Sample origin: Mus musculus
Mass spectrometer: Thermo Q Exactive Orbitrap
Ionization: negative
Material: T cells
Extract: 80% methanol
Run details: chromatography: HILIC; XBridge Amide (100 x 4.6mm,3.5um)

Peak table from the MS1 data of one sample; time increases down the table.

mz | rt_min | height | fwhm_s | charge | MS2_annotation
89.0247 | 2.63 | 3.6e7 | 24 | - |
119.0350 | 2.63 | 9.5e6 | 143 | - |
122.0248 | 2.63 | 1.6e6 | 19 | - | C6H4NO2-
88.0407 | 2.63 | 1.1e6 | 19 | - |
116.0717 | 2.66 | 1.6e7 | 82 | - | C5H10NO2-
473.2827 | 2.66 | 6.7e6 | 8 | 1 |
90.0281 | 2.74 | 1.1e6 | 8 | - |
265.1479 | 2.74 | 8.6e5 | 7 | - |
325.1845 | 2.77 | 6.8e6 | 8 | 1 |
339.2003 | 2.77 | 2.2e6 | 8 | 1 |
311.1687 | 2.80 | 7.9e6 | 7 | 1 |
249.1496 | 2.80 | 3.0e6 | 7 | 1 |
281.0594 | 2.80 | 8.2e5 | 7 | 2 |
301.1294 | 2.80 | 4.9e5 | 8 | 1 |
297.1531 | 2.83 | 3.4e6 | 7 | 1 |
695.3159 | 2.88 | 2.6e6 | 7 | 1 |
250.1449 | 2.88 | 7.5e5 | 7 | - |
183.0047 | 2.91 | 6.6e5 | 7 | - |
75.0089 | 2.94 | 9.8e5 | 49 | - |
89.0247 | 2.97 | 3.2e7 | 15 | - |
388.1558 | 3.00 | 1.8e6 | 7 | 1 |
508.2817 | 3.00 | 4.9e5 | 7 | - |
390.2403 | 3.02 | 6.4e5 | 10 | 1 |
434.2665 | 3.05 | 5.2e7 | 8 | 1 |
374.2453 | 3.05 | 1.4e7 | 8 | 1 |
60.0171 | 3.05 | 2.2e6 | 7 | - |
417.2512 | 3.05 | 2.0e6 | 8 | 1 |
809.5234 | 3.05 | 1.2e6 | 7 | 1 |
420.2508 | 3.05 | 1.2e6 | 8 | - |
464.2767 | 3.05 | 8.2e5 | 8 | 1 |
421.2443 | 3.05 | 5.9e5 | 8 | 1 |
283.2643 | 3.08 | 1.6e7 | 7 | 1 |
281.2487 | 3.08 | 4.9e6 | 8 | 1 |
211.1340 | 3.08 | 1.7e6 | 8 | 1 |
239.1290 | 3.08 | 1.6e6 | 8 | 1 |
410.2220 | 3.08 | 1.5e6 | 10 | 1 |
658.5187 | 3.08 | 6.4e5 | 7 | - |
343.2857 | 3.08 | 5.8e5 | 7 | 1 |
315.2544 | 3.11 | 2.4e6 | 8 | 1 |
60.0170 | 3.11 | 2.4e6 | 77 | - |
630.4879 | 3.11 | 1.9e6 | 7 | 1 |
232.0438 | 3.11 | 1.8e6 | 7 | 1 |
269.2486 | 3.11 | 1.2e6 | 8 | 1 |
195.0776 | 3.11 | 1.0e6 | 7 | - |
511.4732 | 3.11 | 8.6e5 | 5 | - |
279.2331 | 3.11 | 6.5e5 | 7 | - |
747.5215 | 3.11 | 5.5e5 | 10 | 1 |
353.2104 | 3.11 | 5.3e5 | 8 | - |
255.2330 | 3.13 | 6.0e7 | 7 | 1 |
241.2174 | 3.13 | 5.3e6 | 8 | 1 |
253.2174 | 3.13 | 3.7e6 | 7 | 1 |
473.2182 | 3.13 | 2.2e6 | 7 | 1 |
333.2074 | 3.13 | 7.4e5 | 8 | - |
163.0766 | 3.13 | 7.1e5 | 8 | - |
259.1087 | 3.13 | 6.2e5 | 80 | 1 |
298.2389 | 3.13 | 4.8e5 | 7 | - |
112.9856 | 3.16 | 1.2e7 | 10 | 1 |
239.2016 | 3.16 | 6.6e5 | 12 | - |
68.9958 | 3.16 | 5.3e5 | 8 | - |
89.0247 | 3.19 | 3.0e7 | 25 | - |
445.1869 | 3.19 | 1.2e7 | 7 | 1 |
227.2017 | 3.19 | 1.1e7 | 7 | 1 |
165.0558 | 3.19 | 4.6e6 | 8 | 1 |
85.0047 | 3.19 | 1.8e6 | 54 | - |
428.1719 | 3.19 | 9.9e5 | 7 | 1 |
421.1425 | 3.19 | 8.1e5 | 7 | - |
346.1776 | 3.19 | 6.7e5 | 7 | - |
421.1559 | 3.19 | 5.6e5 | 7 | - |
499.1720 | 3.19 | 5.0e5 | 7 | - |
297.2436 | 3.22 | 3.1e6 | 10 | 1 |
213.1861 | 3.22 | 2.0e6 | 7 | 1 |
350.2088 | 3.22 | 1.6e6 | 7 | 1 |
225.1861 | 3.22 | 8.8e5 | 7 | - |
290.1874 | 3.22 | 6.6e5 | 7 | - |
126.9051 | 3.24 | 2.7e6 | 12 | - |
372.2296 | 3.24 | 9.0e5 | 7 | - |
432.2509 | 3.24 | 6.5e5 | 7 | - |
149.0608 | 3.24 | 5.9e5 | 8 | - |
199.1704 | 3.27 | 3.7e6 | 8 | 1 |
138.0197 | 3.27 | 2.6e6 | 8 | 1 |
269.2122 | 3.30 | 2.5e6 | 9 | 1 |
299.2593 | 3.30 | 2.0e6 | 9 | 1 |
461.1818 | 3.30 | 1.9e6 | 7 | 1 |
249.1495 | 3.30 | 6.1e5 | 7 | - |
318.1461 | 3.33 | 8.8e5 | 7 | 1 |
311.0919 | 3.33 | 6.2e5 | 7 | - |
185.1548 | 3.36 | 1.0e6 | 9 | - |
135.0451 | 3.36 | 6.9e5 | 15 | 1 |
151.0401 | 3.36 | 5.5e5 | 10 | - |
141.0170 | 3.39 | 3.2e6 | 23 | - |
269.1394 | 3.41 | 2.9e6 | 8 | 1 |
271.2278 | 3.41 | 1.7e6 | 10 | 1 |
417.1559 | 3.41 | 7.6e5 | 17 | 1 |
137.0244 | 3.44 | 1.5e7 | 8 | 1 |
447.1345 | 3.44 | 7.9e6 | 7 | 1 |
171.1391 | 3.44 | 2.6e6 | 8 | 1 |
231.1350 | 3.44 | 2.2e6 | 7 | 1 |
291.1560 | 3.44 | 1.3e6 | 7 | 1 |
293.1758 | 3.44 | 5.3e5 | 8 | 1 |
477.1767 | 3.50 | 1.2e6 | 17 | 1 |
